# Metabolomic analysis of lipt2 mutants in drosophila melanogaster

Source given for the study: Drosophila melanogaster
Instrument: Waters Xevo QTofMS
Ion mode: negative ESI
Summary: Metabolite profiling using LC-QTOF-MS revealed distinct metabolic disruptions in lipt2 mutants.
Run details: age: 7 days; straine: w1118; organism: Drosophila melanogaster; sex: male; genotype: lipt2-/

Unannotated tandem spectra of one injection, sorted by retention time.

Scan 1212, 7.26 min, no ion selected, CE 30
59.014 = 97; 70.026 = 35; 71.014 = 19; 78.958 = 33; 88.039 = 100; 92.935 = 20; 94.927 = 15; 96.975 = 25; 100.928 = 20; 102.959 = 25; 108.903 = 40; 110.896 = 36; 112.042 = 15; 114.022 = 20; 115.011 = 25; 118.922 = 28; 127.001 = 30; 132.951 = 15; 134.949 = 10; 140.110 = 15; 141.019 = 25; 150.889 = 10; 156.022 = 10; 156.993 = 20; 160.846 = 45; 162.832 = 25; 164.812 = 15; 164.841 = 15; 168.835 = 15; 174.040 = 20; 181.068 = 20; 196.031 = 20; 216.994 = 25; 240.797 = 15; 346.066 = 45; 406.925 = 15

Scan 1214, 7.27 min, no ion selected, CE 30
59.016 = 100; 60.013 = 9; 70.027 = 20; 78.961 = 9; 87.048 = 11; 88.041 = 23; 92.925 = 14; 94.924 = 9; 96.993 = 9; 98.030 = 9; 102.954 = 14; 108.907 = 26; 110.899 = 14; 112.895 = 14; 112.977 = 11; 114.022 = 11; 116.926 = 9; 116.972 = 11; 118.926 = 11; 118.973 = 11; 119.029 = 9; 127.001 = 9; 128.949 = 9; 132.948 = 9; 141.022 = 17; 142.973 = 14; 156.988 = 17; 160.842 = 17; 162.842 = 14; 173.006 = 14; 174.040 = 9; 181.093 = 9; 192.960 = 9; 216.992 = 18; 316.730 = 11; 346.046 = 16

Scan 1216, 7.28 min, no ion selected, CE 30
59.014 = 100; 60.103 = 11; 70.031 = 28; 70.946 = 17; 71.006 = 11; 73.032 = 17; 78.962 = 17; 85.030 = 22; 88.041 = 67; 92.926 = 39; 94.211 = 11; 94.923 = 22; 100.934 = 28; 102.958 = 11; 107.034 = 11; 108.902 = 33; 109.058 = 11; 110.899 = 17; 112.986 = 22; 115.013 = 17; 116.969 = 28; 118.929 = 22; 126.997 = 33; 130.957 = 17; 132.949 = 17; 141.014 = 56; 142.977 = 22; 156.988 = 42; 160.842 = 28; 162.834 = 28; 174.046 = 17; 175.001 = 17; 197.029 = 22; 201.845 = 22; 202.986 = 17; 217.018 = 33

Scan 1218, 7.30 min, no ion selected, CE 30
59.015 = 100; 60.015 = 8; 60.598 = 8; 70.026 = 14; 71.041 = 12; 73.037 = 8; 78.963 = 28; 88.038 = 28; 92.927 = 44; 94.927 = 24; 96.961 = 12; 102.957 = 12; 104.959 = 8; 105.013 = 8; 108.902 = 40; 108.935 = 8; 110.899 = 20; 110.952 = 8; 112.037 = 12; 112.980 = 12; 114.022 = 8; 118.971 = 16; 126.081 = 8; 127.008 = 12; 129.864 = 8; 132.949 = 8; 134.954 = 12; 141.018 = 32; 156.993 = 32; 160.844 = 20; 162.841 = 44; 173.008 = 12; 201.840 = 12; 202.999 = 16; 217.005 = 41; 346.077 = 17

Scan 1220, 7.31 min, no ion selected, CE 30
59.014 = 100; 66.125 = 6; 70.029 = 14; 71.014 = 8; 78.959 = 14; 87.011 = 8; 87.045 = 8; 96.965 = 8; 99.924 = 8; 100.924 = 17; 101.018 = 11; 102.958 = 11; 108.905 = 25; 110.909 = 11; 112.895 = 8; 112.978 = 11; 115.006 = 11; 116.931 = 8; 116.977 = 17; 118.929 = 8; 127.001 = 17; 128.970 = 11; 132.951 = 8; 141.017 = 28; 142.970 = 14; 156.992 = 42; 158.998 = 8; 160.836 = 8; 162.843 = 19; 164.828 = 8; 181.067 = 8; 184.060 = 8; 201.831 = 8; 217.000 = 19; 242.798 = 8; 346.053 = 11

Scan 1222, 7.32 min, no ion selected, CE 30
59.014 = 100; 70.033 = 38; 72.942 = 19; 73.028 = 14; 88.040 = 14; 92.931 = 33; 94.926 = 24; 96.972 = 19; 99.922 = 14; 101.019 = 24; 102.956 = 29; 108.901 = 24; 110.896 = 29; 112.044 = 14; 112.901 = 10; 112.979 = 14; 114.995 = 10; 116.927 = 19; 116.972 = 10; 118.920 = 24; 127.040 = 10; 132.949 = 19; 134.890 = 10; 141.014 = 48; 142.990 = 10; 143.032 = 10; 146.069 = 10; 156.984 = 62; 160.842 = 33; 162.844 = 29; 168.859 = 19; 170.834 = 10; 176.045 = 14; 176.996 = 10; 194.040 = 19; 216.999 = 29

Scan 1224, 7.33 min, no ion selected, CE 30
59.016 = 100; 63.825 = 8; 70.029 = 21; 78.964 = 12; 87.043 = 12; 92.620 = 8; 92.924 = 38; 94.932 = 17; 100.004 = 21; 100.928 = 17; 101.021 = 21; 102.052 = 42; 108.901 = 21; 110.900 = 25; 111.013 = 8; 118.924 = 17; 119.025 = 17; 128.024 = 17; 132.945 = 12; 141.023 = 58; 150.048 = 12; 156.989 = 38; 160.840 = 17; 162.050 = 17; 162.835 = 42; 164.661 = 12; 170.839 = 12; 181.070 = 25; 201.041 = 17; 202.997 = 17; 216.999 = 14; 224.061 = 25; 226.013 = 12; 230.953 = 17; 346.047 = 17; 596.590 = 12

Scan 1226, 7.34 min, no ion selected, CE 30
59.016 = 100; 60.017 = 13; 70.029 = 16; 72.944 = 13; 78.964 = 23; 85.032 = 13; 88.038 = 10; 92.928 = 23; 93.038 = 10; 94.924 = 10; 96.967 = 10; 100.007 = 13; 100.069 = 13; 101.024 = 42; 102.057 = 54; 102.957 = 16; 108.912 = 16; 110.899 = 19; 114.010 = 10; 118.924 = 10; 126.058 = 10; 127.012 = 10; 128.035 = 75; 141.016 = 42; 144.067 = 16; 145.017 = 27; 156.984 = 16; 160.834 = 14; 162.831 = 23; 166.995 = 42; 182.971 = 31; 188.062 = 35; 216.999 = 26; 224.070 = 13; 228.148 = 13; 346.079 = 13

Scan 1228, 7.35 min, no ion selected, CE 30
59.017 = 66; 70.029 = 14; 70.945 = 9; 72.948 = 9; 87.006 = 9; 88.043 = 9; 96.969 = 10; 100.001 = 17; 100.080 = 20; 101.024 = 92; 102.058 = 58; 116.933 = 9; 125.871 = 9; 127.004 = 9; 127.039 = 9; 128.038 = 62; 132.954 = 10; 141.013 = 14; 144.062 = 11; 145.016 = 100; 156.991 = 25; 160.837 = 35; 162.050 = 14; 162.840 = 34; 164.836 = 14; 166.989 = 30; 170.048 = 11; 173.016 = 11; 182.966 = 48; 188.059 = 26; 216.998 = 11; 224.056 = 34; 225.053 = 11; 240.938 = 11; 388.937 = 33; 404.902 = 14

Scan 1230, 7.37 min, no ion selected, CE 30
59.015 = 24; 73.028 = 7; 78.956 = 3; 88.043 = 5; 93.034 = 6; 99.016 = 3; 100.004 = 7; 100.083 = 6; 101.024 = 100; 102.057 = 30; 112.983 = 3; 117.027 = 3; 127.005 = 6; 128.035 = 23; 133.013 = 3; 145.014 = 77; 146.050 = 4; 147.033 = 5; 156.989 = 5; 160.843 = 39; 162.057 = 5; 162.841 = 32; 166.995 = 18; 182.969 = 38; 188.059 = 10; 217.004 = 5; 224.068 = 5; 332.926 = 5; 388.929 = 11; 390.944 = 5; 404.897 = 15; 405.904 = 5; 406.885 = 6; 572.900 = 5; 610.835 = 5; 626.841 = 7

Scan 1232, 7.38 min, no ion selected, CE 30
59.017 = 13; 70.950 = 3; 73.025 = 10; 78.958 = 3; 83.019 = 3; 100.010 = 6; 100.080 = 3; 101.023 = 100; 102.056 = 23; 103.034 = 3; 125.879 = 3; 128.035 = 21; 134.896 = 3; 144.069 = 3; 145.012 = 100; 146.017 = 9; 146.514 = 3; 156.996 = 3; 160.840 = 40; 162.840 = 33; 164.843 = 8; 164.966 = 3; 166.996 = 17; 182.969 = 21; 188.054 = 8; 316.953 = 5; 346.057 = 4; 350.981 = 3; 366.945 = 4; 372.974 = 5; 388.931 = 14; 404.914 = 7; 572.891 = 6; 574.922 = 3; 610.888 = 3; 794.847 = 8

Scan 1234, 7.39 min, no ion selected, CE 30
59.016 = 8; 70.033 = 2; 73.030 = 11; 78.959 = 3; 101.024 = 81; 102.023 = 3; 102.055 = 12; 128.035 = 5; 145.014 = 100; 146.016 = 7; 160.840 = 27; 162.837 = 24; 164.842 = 7; 166.992 = 13; 167.986 = 2; 168.986 = 2; 182.972 = 19; 188.055 = 3; 217.003 = 2; 316.945 = 4; 328.996 = 5; 350.975 = 4; 366.934 = 4; 367.935 = 2; 372.952 = 3; 388.930 = 8; 404.904 = 7; 406.900 = 2; 572.910 = 3; 610.831 = 4; 626.841 = 5

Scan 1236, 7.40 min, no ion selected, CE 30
59.014 = 15; 73.029 = 13; 83.019 = 3; 100.930 = 3; 101.024 = 88; 102.028 = 6; 102.053 = 3; 128.039 = 7; 145.013 = 100; 146.027 = 7; 147.016 = 4; 160.842 = 22; 162.840 = 25; 164.828 = 8; 166.998 = 21; 182.967 = 17; 184.967 = 3; 188.056 = 6; 328.987 = 3; 332.919 = 4; 346.072 = 3; 350.952 = 3; 366.943 = 6; 372.944 = 3; 388.931 = 10; 390.923 = 3; 404.909 = 15; 406.912 = 3; 556.935 = 3; 594.888 = 3; 610.853 = 4; 626.836 = 3

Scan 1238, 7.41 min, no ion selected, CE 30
59.013 = 10; 73.030 = 14; 87.009 = 3; 101.023 = 91; 102.025 = 5; 115.002 = 4; 117.015 = 5; 128.036 = 4; 138.985 = 3; 141.011 = 4; 145.013 = 100; 146.016 = 5; 147.011 = 4; 154.963 = 3; 160.839 = 25; 162.841 = 25; 164.841 = 7; 166.994 = 22; 171.013 = 7; 173.013 = 3; 174.990 = 3; 182.970 = 25; 188.067 = 4; 316.952 = 3; 332.918 = 4; 366.955 = 3; 372.990 = 3; 388.934 = 8; 389.938 = 4; 404.902 = 17; 437.027 = 3; 590.886 = 3; 610.869 = 3; 611.878 = 3; 626.827 = 4; 794.844 = 3

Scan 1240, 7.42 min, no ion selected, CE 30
59.012 = 13; 68.997 = 4; 73.030 = 18; 87.047 = 5; 88.042 = 5; 100.080 = 5; 101.023 = 92; 102.054 = 7; 112.978 = 3; 125.877 = 3; 127.001 = 3; 133.019 = 3; 141.030 = 4; 145.013 = 100; 146.073 = 4; 147.020 = 3; 156.975 = 8; 160.847 = 19; 162.837 = 19; 164.833 = 4; 166.995 = 21; 168.971 = 3; 171.000 = 15; 182.972 = 24; 191.008 = 3; 224.962 = 3; 328.978 = 4; 332.917 = 4; 346.066 = 5; 372.957 = 4; 388.925 = 9; 404.901 = 12; 436.985 = 4; 594.889 = 3; 610.856 = 4; 626.841 = 4

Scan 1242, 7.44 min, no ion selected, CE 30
59.014 = 21; 71.012 = 4; 71.050 = 12; 73.028 = 5; 78.965 = 4; 88.042 = 30; 89.027 = 4; 94.918 = 4; 98.023 = 4; 101.024 = 98; 101.062 = 6; 102.029 = 4; 102.053 = 8; 110.894 = 4; 112.986 = 9; 128.028 = 4; 138.981 = 4; 141.007 = 7; 145.013 = 100; 146.082 = 36; 147.084 = 4; 156.983 = 8; 160.846 = 25; 162.837 = 24; 164.834 = 5; 166.996 = 15; 171.002 = 9; 182.968 = 45; 202.993 = 5; 218.102 = 15; 242.980 = 7; 316.950 = 5; 366.936 = 8; 388.929 = 13; 404.914 = 8; 406.894 = 9

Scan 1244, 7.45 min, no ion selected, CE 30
59.014 = 32; 69.000 = 8; 70.956 = 4; 71.013 = 18; 71.050 = 17; 73.029 = 6; 78.958 = 6; 88.041 = 100; 94.927 = 7; 96.970 = 4; 99.049 = 8; 100.926 = 6; 101.023 = 80; 102.054 = 4; 108.897 = 4; 108.965 = 4; 112.985 = 4; 115.004 = 6; 125.877 = 6; 129.047 = 7; 141.012 = 7; 145.014 = 61; 146.083 = 59; 147.087 = 6; 156.984 = 8; 160.845 = 8; 162.843 = 13; 166.996 = 17; 171.007 = 14; 182.971 = 28; 218.102 = 44; 219.111 = 8; 388.936 = 10; 404.910 = 10; 436.999 = 6; 610.865 = 6

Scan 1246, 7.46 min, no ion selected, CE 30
59.013 = 20; 71.012 = 7; 71.050 = 19; 73.034 = 4; 78.956 = 4; 86.065 = 3; 88.040 = 100; 89.034 = 6; 92.921 = 4; 99.042 = 8; 101.025 = 23; 102.964 = 4; 108.900 = 9; 109.064 = 3; 110.896 = 6; 116.069 = 7; 116.930 = 4; 118.919 = 3; 127.002 = 4; 141.017 = 8; 145.015 = 27; 146.081 = 79; 147.094 = 3; 156.985 = 6; 160.838 = 11; 162.838 = 8; 166.994 = 12; 171.011 = 4; 182.967 = 19; 198.944 = 3; 217.002 = 8; 218.106 = 46; 219.106 = 6; 219.566 = 3; 256.905 = 7; 437.005 = 4

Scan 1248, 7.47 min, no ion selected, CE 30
59.013 = 16; 69.022 = 2; 71.017 = 9; 71.047 = 13; 72.939 = 2; 73.026 = 2; 78.961 = 3; 87.009 = 3; 87.049 = 3; 88.041 = 100; 89.044 = 3; 92.932 = 2; 94.927 = 3; 96.965 = 3; 99.047 = 9; 101.026 = 13; 108.903 = 3; 110.905 = 3; 112.041 = 4; 112.985 = 2; 116.073 = 3; 116.969 = 2; 118.928 = 2; 141.013 = 4; 145.015 = 10; 146.080 = 59; 147.090 = 7; 148.086 = 3; 156.990 = 5; 160.840 = 7; 162.843 = 3; 166.999 = 7; 182.974 = 11; 216.999 = 3; 218.102 = 67; 219.106 = 9

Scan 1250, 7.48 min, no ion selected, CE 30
59.015 = 14; 70.029 = 3; 71.014 = 8; 71.050 = 8; 88.040 = 100; 89.043 = 4; 94.929 = 3; 96.966 = 2; 99.043 = 3; 101.025 = 4; 115.005 = 3; 116.067 = 7; 127.001 = 3; 141.019 = 4; 145.011 = 3; 146.083 = 54; 147.083 = 3; 160.840 = 2; 162.842 = 3; 182.966 = 5; 194.958 = 2; 216.987 = 2; 218.104 = 41; 219.102 = 5; 346.041 = 3

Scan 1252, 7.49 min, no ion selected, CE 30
59.014 = 15; 70.943 = 2; 71.011 = 8; 71.047 = 15; 73.031 = 4; 78.959 = 2; 87.003 = 2; 88.041 = 100; 89.038 = 7; 90.045 = 2; 92.930 = 7; 99.049 = 3; 101.020 = 4; 108.906 = 4; 112.979 = 3; 114.019 = 3; 114.997 = 5; 116.033 = 3; 116.070 = 5; 118.973 = 3; 127.005 = 3; 141.021 = 5; 142.970 = 3; 144.997 = 5; 146.082 = 69; 147.084 = 7; 156.992 = 5; 162.837 = 3; 167.004 = 3; 182.964 = 3; 216.992 = 6; 218.102 = 50; 219.106 = 9; 220.109 = 3; 292.056 = 3; 346.057 = 3

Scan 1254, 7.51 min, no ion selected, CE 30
59.014 = 21; 71.014 = 11; 71.049 = 16; 78.961 = 5; 85.028 = 3; 87.009 = 3; 88.040 = 100; 88.345 = 3; 89.043 = 7; 92.930 = 5; 94.931 = 6; 96.961 = 5; 100.938 = 3; 101.021 = 6; 108.905 = 3; 110.895 = 4; 112.895 = 3; 114.042 = 4; 115.005 = 15; 116.081 = 4; 116.977 = 5; 118.925 = 4; 136.983 = 5; 141.015 = 3; 146.081 = 63; 147.086 = 4; 147.821 = 3; 156.978 = 9; 160.834 = 5; 162.836 = 11; 173.018 = 3; 210.040 = 3; 210.925 = 3; 216.991 = 4; 218.101 = 46; 219.100 = 8

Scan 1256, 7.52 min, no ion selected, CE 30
59.015 = 36; 60.022 = 5; 71.017 = 13; 71.050 = 18; 71.337 = 3; 72.945 = 5; 88.040 = 100; 92.925 = 24; 94.927 = 10; 96.967 = 7; 99.048 = 10; 100.925 = 8; 101.021 = 7; 108.903 = 11; 110.899 = 10; 112.035 = 11; 112.983 = 7; 115.003 = 41; 116.079 = 7; 136.980 = 5; 141.013 = 16; 142.976 = 5; 146.078 = 70; 152.958 = 13; 154.958 = 5; 156.987 = 7; 160.844 = 18; 162.839 = 11; 173.007 = 7; 182.960 = 10; 184.066 = 5; 202.986 = 5; 216.988 = 7; 218.099 = 50; 219.110 = 7; 296.950 = 5

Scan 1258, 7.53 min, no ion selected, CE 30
59.013 = 44; 70.030 = 9; 70.945 = 7; 71.011 = 22; 71.050 = 13; 88.040 = 100; 92.931 = 27; 94.922 = 22; 96.962 = 23; 99.044 = 11; 101.023 = 9; 108.912 = 7; 110.902 = 9; 115.002 = 72; 118.922 = 7; 118.962 = 7; 126.993 = 9; 132.947 = 9; 136.987 = 16; 141.016 = 18; 145.026 = 7; 146.081 = 27; 152.958 = 24; 156.976 = 9; 160.848 = 23; 164.844 = 7; 172.823 = 9; 173.012 = 9; 181.070 = 7; 194.951 = 7; 202.986 = 11; 212.970 = 7; 217.004 = 18; 217.047 = 9; 218.103 = 46; 360.801 = 7

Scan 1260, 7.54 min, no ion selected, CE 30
59.015 = 48; 70.028 = 10; 70.949 = 13; 71.013 = 39; 72.011 = 6; 78.961 = 13; 86.260 = 6; 87.038 = 13; 88.041 = 78; 89.034 = 10; 92.928 = 35; 94.929 = 26; 96.963 = 19; 101.019 = 10; 101.072 = 10; 102.948 = 6; 108.900 = 39; 110.899 = 16; 113.017 = 13; 115.002 = 100; 116.073 = 13; 116.974 = 13; 117.019 = 13; 130.941 = 10; 136.985 = 23; 142.968 = 16; 146.081 = 39; 146.947 = 10; 152.959 = 16; 156.990 = 32; 162.846 = 24; 197.031 = 10; 217.002 = 13; 218.123 = 13; 219.103 = 10; 832.388 = 10

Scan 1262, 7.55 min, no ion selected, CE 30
59.014 = 50; 70.033 = 19; 71.015 = 25; 72.939 = 9; 76.266 = 6; 83.053 = 7; 87.040 = 9; 88.043 = 47; 92.932 = 28; 94.929 = 9; 96.965 = 25; 99.043 = 9; 101.019 = 9; 108.900 = 31; 110.902 = 25; 115.003 = 100; 115.697 = 6; 116.926 = 9; 116.969 = 12; 118.931 = 9; 123.084 = 6; 124.067 = 6; 132.948 = 9; 135.046 = 9; 136.984 = 12; 141.020 = 31; 146.081 = 23; 152.953 = 22; 156.990 = 19; 160.840 = 19; 162.846 = 9; 173.012 = 9; 198.953 = 9; 202.976 = 12; 218.101 = 9; 346.049 = 9

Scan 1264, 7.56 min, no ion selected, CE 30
59.014 = 100; 70.034 = 12; 70.947 = 9; 71.019 = 18; 71.055 = 9; 72.946 = 9; 83.054 = 12; 88.039 = 15; 92.925 = 12; 94.926 = 24; 96.956 = 23; 98.035 = 9; 98.940 = 9; 100.933 = 12; 108.899 = 18; 110.899 = 9; 112.985 = 6; 115.001 = 52; 116.370 = 6; 116.974 = 9; 118.925 = 15; 124.000 = 6; 127.001 = 6; 141.020 = 39; 142.969 = 9; 145.018 = 11; 146.085 = 15; 152.925 = 8; 152.968 = 9; 157.002 = 12; 160.852 = 9; 170.834 = 15; 174.997 = 9; 202.983 = 9; 217.010 = 12; 346.061 = 15

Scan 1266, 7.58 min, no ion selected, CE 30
59.016 = 100; 70.031 = 12; 70.940 = 16; 71.016 = 12; 78.952 = 16; 83.049 = 20; 87.039 = 16; 88.041 = 16; 89.019 = 16; 92.924 = 24; 94.925 = 20; 96.959 = 39; 100.936 = 16; 101.023 = 12; 108.908 = 40; 110.902 = 40; 114.998 = 72; 118.926 = 24; 127.001 = 20; 132.943 = 12; 136.984 = 12; 142.971 = 16; 144.981 = 16; 152.958 = 16; 156.991 = 32; 160.840 = 36; 162.838 = 18; 164.829 = 16; 170.832 = 12; 173.008 = 12; 174.993 = 16; 179.059 = 16; 188.944 = 12; 190.935 = 12; 217.009 = 24; 346.061 = 24

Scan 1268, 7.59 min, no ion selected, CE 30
59.013 = 100; 71.015 = 13; 78.956 = 13; 87.045 = 13; 92.925 = 36; 94.923 = 31; 96.924 = 13; 96.958 = 43; 101.018 = 16; 102.959 = 22; 108.899 = 27; 110.895 = 50; 112.061 = 9; 112.901 = 9; 112.982 = 9; 113.046 = 9; 114.017 = 13; 115.012 = 33; 116.976 = 9; 118.915 = 13; 118.965 = 13; 119.035 = 13; 125.875 = 18; 126.994 = 27; 132.947 = 18; 141.013 = 64; 142.969 = 13; 143.989 = 9; 156.989 = 46; 160.847 = 43; 163.069 = 13; 172.997 = 18; 197.026 = 22; 214.038 = 31; 216.996 = 22; 346.058 = 27

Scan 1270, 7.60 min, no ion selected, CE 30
59.014 = 100; 72.942 = 15; 82.567 = 6; 85.037 = 9; 92.933 = 18; 94.929 = 12; 96.959 = 18; 100.945 = 9; 101.024 = 7; 101.060 = 6; 102.956 = 12; 103.047 = 9; 107.021 = 6; 108.904 = 33; 110.896 = 13; 110.982 = 6; 112.987 = 9; 113.024 = 9; 113.910 = 6; 115.000 = 15; 118.923 = 6; 118.955 = 6; 119.039 = 6; 126.996 = 15; 141.013 = 27; 142.981 = 12; 152.967 = 9; 156.983 = 18; 162.840 = 11; 169.988 = 9; 192.960 = 9; 194.971 = 12; 214.040 = 39; 217.002 = 24; 217.047 = 15; 322.006 = 15

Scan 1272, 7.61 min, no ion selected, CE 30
59.014 = 100; 78.965 = 11; 85.027 = 11; 87.015 = 8; 87.043 = 24; 89.021 = 14; 92.928 = 36; 94.927 = 24; 96.971 = 14; 103.038 = 11; 108.895 = 14; 109.055 = 11; 110.904 = 11; 112.044 = 7; 113.019 = 7; 114.008 = 11; 115.005 = 14; 116.723 = 7; 116.972 = 7; 127.006 = 11; 127.874 = 7; 130.896 = 7; 134.888 = 11; 134.956 = 7; 141.005 = 18; 142.958 = 11; 156.988 = 43; 160.847 = 36; 162.844 = 21; 164.844 = 14; 173.015 = 18; 192.987 = 11; 214.047 = 32; 215.061 = 10; 217.005 = 14; 322.014 = 14

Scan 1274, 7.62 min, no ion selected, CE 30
59.013 = 100; 70.033 = 15; 81.038 = 12; 85.030 = 12; 90.633 = 8; 92.929 = 24; 94.927 = 28; 96.958 = 28; 108.899 = 36; 113.021 = 16; 114.977 = 12; 115.019 = 8; 115.192 = 8; 116.969 = 20; 118.931 = 12; 118.966 = 8; 122.930 = 8; 126.999 = 20; 128.963 = 8; 130.950 = 8; 131.484 = 8; 132.931 = 8; 132.956 = 8; 136.993 = 8; 141.014 = 32; 142.027 = 12; 142.965 = 12; 156.994 = 34; 160.840 = 24; 162.834 = 24; 170.991 = 8; 172.837 = 8; 182.976 = 12; 214.050 = 83; 217.014 = 24; 218.094 = 12

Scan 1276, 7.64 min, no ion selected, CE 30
59.015 = 100; 61.023 = 7; 70.038 = 14; 70.950 = 10; 72.947 = 14; 78.964 = 14; 92.935 = 10; 94.927 = 10; 96.958 = 33; 100.933 = 14; 101.021 = 10; 103.038 = 10; 108.902 = 24; 110.899 = 20; 111.006 = 7; 112.984 = 10; 113.024 = 10; 115.002 = 7; 116.972 = 10; 118.938 = 7; 125.060 = 14; 126.999 = 17; 134.893 = 7; 141.018 = 25; 142.018 = 7; 142.990 = 7; 146.087 = 14; 156.980 = 11; 160.838 = 29; 162.844 = 27; 164.839 = 10; 171.007 = 14; 174.995 = 17; 214.041 = 44; 217.007 = 17; 218.993 = 13

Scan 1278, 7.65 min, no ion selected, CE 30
59.013 = 100; 70.024 = 12; 70.953 = 15; 72.946 = 12; 78.962 = 15; 83.047 = 12; 87.012 = 15; 88.039 = 15; 92.929 = 23; 94.927 = 30; 96.959 = 15; 99.915 = 12; 100.940 = 12; 108.907 = 23; 110.903 = 23; 112.894 = 8; 112.988 = 15; 114.819 = 8; 114.999 = 12; 116.935 = 12; 116.974 = 15; 118.922 = 27; 118.983 = 8; 121.029 = 8; 126.176 = 8; 126.995 = 18; 141.018 = 39; 157.000 = 19; 160.845 = 46; 162.836 = 35; 164.834 = 15; 173.009 = 19; 191.080 = 12; 214.047 = 35; 217.009 = 35; 221.853 = 12

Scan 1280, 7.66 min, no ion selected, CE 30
59.014 = 100; 71.014 = 12; 72.948 = 18; 78.581 = 8; 78.963 = 12; 88.044 = 17; 89.016 = 12; 92.931 = 29; 94.924 = 21; 96.961 = 21; 100.930 = 28; 102.961 = 21; 108.904 = 19; 110.899 = 12; 120.934 = 8; 125.876 = 12; 127.001 = 8; 132.982 = 8; 140.005 = 12; 141.015 = 17; 142.983 = 8; 150.897 = 8; 156.990 = 8; 158.998 = 8; 160.843 = 29; 162.835 = 50; 166.037 = 8; 170.832 = 12; 178.942 = 8; 180.863 = 12; 181.064 = 8; 182.855 = 12; 192.959 = 8; 214.045 = 38; 217.009 = 21; 376.094 = 49

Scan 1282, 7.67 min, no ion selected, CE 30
59.015 = 100; 70.032 = 8; 78.958 = 10; 87.012 = 8; 87.047 = 18; 92.926 = 16; 96.956 = 10; 100.932 = 8; 103.038 = 10; 104.949 = 5; 108.900 = 29; 110.900 = 16; 112.039 = 8; 112.899 = 8; 112.998 = 8; 113.036 = 5; 114.020 = 10; 114.055 = 5; 114.995 = 5; 116.934 = 5; 116.974 = 7; 118.927 = 5; 126.045 = 5; 126.999 = 8; 132.946 = 10; 141.014 = 24; 156.979 = 34; 160.843 = 16; 162.833 = 31; 194.955 = 8; 214.061 = 8; 217.001 = 19; 232.933 = 8; 322.000 = 8; 376.100 = 55; 468.099 = 8

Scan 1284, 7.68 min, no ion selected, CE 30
59.016 = 60; 70.948 = 10; 81.032 = 7; 85.028 = 7; 87.003 = 10; 87.041 = 12; 89.019 = 12; 94.931 = 7; 96.972 = 7; 100.021 = 10; 100.934 = 7; 103.043 = 7; 108.904 = 17; 109.057 = 7; 110.905 = 10; 112.042 = 19; 116.971 = 14; 118.926 = 8; 118.966 = 5; 126.995 = 14; 134.891 = 7; 141.020 = 21; 142.972 = 17; 156.986 = 14; 160.840 = 14; 162.840 = 19; 191.091 = 7; 194.972 = 16; 195.998 = 10; 217.003 = 12; 242.791 = 7; 376.099 = 100; 377.112 = 21; 468.089 = 12; 484.063 = 17; 610.027 = 7

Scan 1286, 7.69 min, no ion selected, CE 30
59.015 = 23; 69.034 = 11; 71.016 = 3; 72.993 = 3; 85.028 = 3; 87.011 = 12; 87.042 = 5; 88.044 = 3; 92.924 = 4; 96.968 = 13; 100.932 = 3; 108.905 = 6; 110.896 = 4; 112.036 = 11; 113.024 = 13; 116.982 = 4; 118.926 = 4; 126.052 = 6; 132.944 = 5; 141.020 = 9; 142.974 = 4; 157.001 = 7; 157.986 = 3; 160.843 = 7; 168.992 = 3; 173.009 = 3; 191.085 = 3; 194.958 = 4; 195.992 = 5; 197.044 = 3; 216.990 = 6; 217.030 = 7; 376.106 = 100; 377.119 = 7; 468.090 = 6; 610.032 = 4

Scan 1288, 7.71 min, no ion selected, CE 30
59.016 = 18; 69.038 = 3; 70.024 = 3; 71.006 = 3; 73.026 = 3; 74.024 = 3; 78.955 = 4; 85.025 = 3; 87.009 = 6; 87.045 = 3; 96.957 = 8; 100.038 = 6; 108.904 = 9; 110.899 = 3; 112.041 = 18; 113.021 = 12; 114.054 = 4; 116.980 = 3; 126.057 = 4; 141.012 = 5; 142.962 = 3; 157.017 = 5; 160.839 = 9; 162.837 = 4; 174.997 = 3; 180.035 = 4; 184.066 = 3; 194.969 = 10; 195.999 = 5; 216.996 = 5; 315.059 = 3; 376.102 = 100; 377.102 = 9; 402.104 = 3; 472.133 = 3; 484.061 = 8

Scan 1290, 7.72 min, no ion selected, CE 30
59.016 = 12; 69.037 = 7; 70.950 = 2; 78.955 = 3; 85.028 = 4; 87.011 = 14; 87.046 = 5; 88.035 = 2; 92.927 = 3; 96.961 = 2; 99.045 = 2; 99.926 = 2; 101.030 = 2; 108.905 = 3; 110.896 = 2; 112.037 = 26; 113.023 = 15; 114.047 = 3; 115.029 = 2; 126.036 = 2; 127.001 = 3; 132.941 = 4; 141.013 = 6; 157.004 = 9; 160.838 = 5; 162.839 = 7; 179.001 = 4; 180.035 = 5; 194.972 = 11; 195.998 = 10; 228.046 = 5; 376.102 = 100; 377.102 = 14; 484.060 = 9; 572.077 = 6; 594.050 = 3
